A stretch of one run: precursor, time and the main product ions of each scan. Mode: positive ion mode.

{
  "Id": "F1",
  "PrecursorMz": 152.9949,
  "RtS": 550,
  "mz": [135.9702,129.9790,117.9598,112.0182,111.9686,111.0205,101.0115,100.0146,98.0077,97.0100,89.0025,88.0048,83.0497,70.9425],
  "intensity": [1362,3198,2217,8491,4551,1447,1448,2568,7876,1862,10000,2473,1310,3745]
}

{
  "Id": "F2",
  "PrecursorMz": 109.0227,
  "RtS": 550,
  "mz": [98.0138,96.0096,95.0121,87.0046,86.0069,77.0017],
  "intensity": [880,478,1576,3699,10000,892]
}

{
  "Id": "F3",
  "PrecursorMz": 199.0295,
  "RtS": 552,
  "mz": [176.0133,158.0027,148.0183,146.9613,130.0080,128.9508,125.0026,106.9922,97.0080,78.9976,74.0971,55.9352],
  "intensity": [3657,4951,1196,594,565,686,10000,4758,2118,1276,1288,424]
}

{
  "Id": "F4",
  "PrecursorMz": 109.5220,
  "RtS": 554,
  "mz": [96.0098,87.0046,86.0069,77.9993],
  "intensity": [1290,10000,729,886]
}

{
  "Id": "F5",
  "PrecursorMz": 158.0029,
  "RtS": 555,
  "mz": [148.0184,130.0080,125.0027,120.0236,106.9923,97.0080,78.9976],
  "intensity": [1592,585,10000,564,2507,4209,1047]
}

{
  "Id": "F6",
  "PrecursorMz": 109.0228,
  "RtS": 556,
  "mz": [109.0228,98.0138,96.0099,95.0121,87.0046,86.0070,77.0017,74.9983],
  "intensity": [410,792,490,1437,3171,10000,869,527]
}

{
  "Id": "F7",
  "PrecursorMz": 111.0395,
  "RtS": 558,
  "mz": [106.0152,100.0119,99.0138,97.0100,96.0097,88.0047,87.0046,78.9992,77.9993],
  "intensity": [649,621,2229,7656,1206,10000,8950,400,945]
}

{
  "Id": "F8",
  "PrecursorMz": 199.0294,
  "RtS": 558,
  "mz": [176.0133,158.9611,158.0028,148.0183,146.9613,130.0079,128.9508,125.0026,106.9922,97.0081,78.9976,74.0971,55.9352],
  "intensity": [3538,565,4604,904,798,553,936,10000,4368,2078,1093,1108,530]
}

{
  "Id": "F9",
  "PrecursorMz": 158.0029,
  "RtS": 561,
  "mz": [148.0184,130.0080,125.0026,120.0238,106.9922,97.0080,78.9976],
  "intensity": [1725,560,10000,648,2722,4756,1328]
}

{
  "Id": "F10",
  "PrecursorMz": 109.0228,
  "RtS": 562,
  "mz": [98.0140,96.0097,95.0121,87.0046,86.0070,77.0017,74.9983],
  "intensity": [1057,457,1444,3215,10000,776,440]
}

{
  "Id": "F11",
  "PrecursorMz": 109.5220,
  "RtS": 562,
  "mz": [96.0098,87.0046,86.0069,77.9993],
  "intensity": [1514,10000,581,1008]
}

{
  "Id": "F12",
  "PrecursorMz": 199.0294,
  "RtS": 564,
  "mz": [176.0133,158.0028,148.0184,146.9613,130.0080,128.9509,125.0027,106.9923,100.0761,97.0080,78.9976,74.0971,55.9352],
  "intensity": [3582,4985,1260,663,630,814,10000,4607,434,2234,1060,1372,447]
}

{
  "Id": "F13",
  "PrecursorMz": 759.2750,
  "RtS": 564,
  "mz": [185.0768,184.0733,124.9999,86.0970,71.0737,60.0815],
  "intensity": [425,10000,2581,3906,417,886]
}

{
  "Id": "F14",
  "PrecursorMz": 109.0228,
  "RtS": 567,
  "mz": [98.0139,96.0097,95.0122,87.0046,86.0070,77.0016],
  "intensity": [1098,578,1339,3472,10000,811]
}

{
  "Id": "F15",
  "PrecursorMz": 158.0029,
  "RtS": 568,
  "mz": [148.0184,130.0078,125.0026,120.0236,112.1124,106.9922,97.0080,78.9976],
  "intensity": [1674,570,10000,555,429,2455,4324,1143]
}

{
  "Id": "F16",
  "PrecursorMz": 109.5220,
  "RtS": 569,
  "mz": [96.0098,87.0046,86.0070,77.9994],
  "intensity": [1343,10000,784,922]
}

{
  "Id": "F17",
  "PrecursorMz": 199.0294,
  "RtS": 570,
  "mz": [176.0133,158.9611,158.0028,148.0184,146.9613,130.0079,128.9507,125.0026,106.9923,97.0081,78.9977,74.0971,55.9352],
  "intensity": [4041,405,4988,1062,634,516,890,10000,4541,1963,973,1302,455]
}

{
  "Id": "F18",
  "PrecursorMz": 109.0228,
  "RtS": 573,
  "mz": [109.0228,98.0139,96.0098,95.0121,87.0046,86.0069,77.0017],
  "intensity": [430,980,461,1519,3655,10000,920]
}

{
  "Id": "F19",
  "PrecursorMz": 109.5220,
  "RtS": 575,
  "mz": [96.0097,87.0045,86.0069,77.9993],
  "intensity": [1346,10000,541,833]
}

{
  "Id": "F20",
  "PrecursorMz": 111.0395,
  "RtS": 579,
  "mz": [106.0153,100.0117,99.0137,97.0100,96.0097,88.0047,87.0046,78.9995,77.9995],
  "intensity": [447,471,2196,8105,936,10000,6802,408,694]
}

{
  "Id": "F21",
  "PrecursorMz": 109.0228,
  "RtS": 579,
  "mz": [98.0138,96.0096,95.0121,87.0046,86.0069,77.0016,74.9984],
  "intensity": [1017,646,1434,4399,10000,723,498]
}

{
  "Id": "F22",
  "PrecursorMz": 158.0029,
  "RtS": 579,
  "mz": [148.0184,130.0080,125.0026,120.0238,106.9922,97.0080,78.9976],
  "intensity": [1696,583,10000,583,2476,4080,1150]
}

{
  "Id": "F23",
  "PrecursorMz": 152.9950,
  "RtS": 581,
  "mz": [135.9702,129.9790,117.9598,112.0182,111.9687,111.0205,101.0116,100.0148,98.0077,97.0100,89.0025,88.0048,70.9585,70.9425],
  "intensity": [1534,3010,2135,9287,4102,1929,1793,3059,8193,2339,10000,2703,1307,3347]
}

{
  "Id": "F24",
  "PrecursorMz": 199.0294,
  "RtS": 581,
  "mz": [176.0133,158.0028,148.0185,146.9612,130.0080,128.9509,125.0027,106.9923,97.0081,78.9977,74.0971,55.9352],
  "intensity": [3762,4885,1087,607,555,951,10000,4468,2056,1021,1354,447]
}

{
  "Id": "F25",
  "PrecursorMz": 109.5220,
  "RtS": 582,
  "mz": [96.0098,87.0046,86.0068,77.9993],
  "intensity": [1520,10000,723,885]
}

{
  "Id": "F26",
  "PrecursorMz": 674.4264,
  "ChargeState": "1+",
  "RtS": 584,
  "mz": [629.3687,447.2639,250.1586,184.0733,183.1128,155.1178,120.0809,86.0969],
  "intensity": [4546,2417,457,1037,2208,10000,4004,462]
}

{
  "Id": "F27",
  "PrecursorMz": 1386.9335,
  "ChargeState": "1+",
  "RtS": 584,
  "mz": [758.5681,184.0733,124.9999,86.0970,71.0736,60.0815],
  "intensity": [6528,10000,2181,3513,441,760]
}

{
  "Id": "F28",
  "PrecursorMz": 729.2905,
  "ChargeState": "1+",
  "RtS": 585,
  "mz": [729.2935,683.2870,356.1057,227.0481,191.0112,184.0733,173.0007,155.1179,125.0000,86.0980],
  "intensity": [740,10000,719,533,962,5254,1235,1044,1147,1667]
}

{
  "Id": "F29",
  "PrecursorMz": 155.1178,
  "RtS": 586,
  "mz": [155.1178,131.9743,113.9640,90.9483,72.9378],
  "intensity": [6050,5215,10000,1538,8662]
}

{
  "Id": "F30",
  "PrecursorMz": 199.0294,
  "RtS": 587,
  "mz": [176.0134,158.9615,158.0028,148.0185,146.9612,130.0080,128.9508,125.0027,106.9923,100.0760,97.0081,78.9977,74.0971,55.9352],
  "intensity": [4060,449,4783,1313,898,644,1060,10000,4146,450,2291,1085,1533,553]
}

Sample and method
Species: Homo sapiens
Study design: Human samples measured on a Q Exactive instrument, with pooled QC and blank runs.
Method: Q Exactive
Data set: data grenoble-08-06-2020-blabla
MassIVE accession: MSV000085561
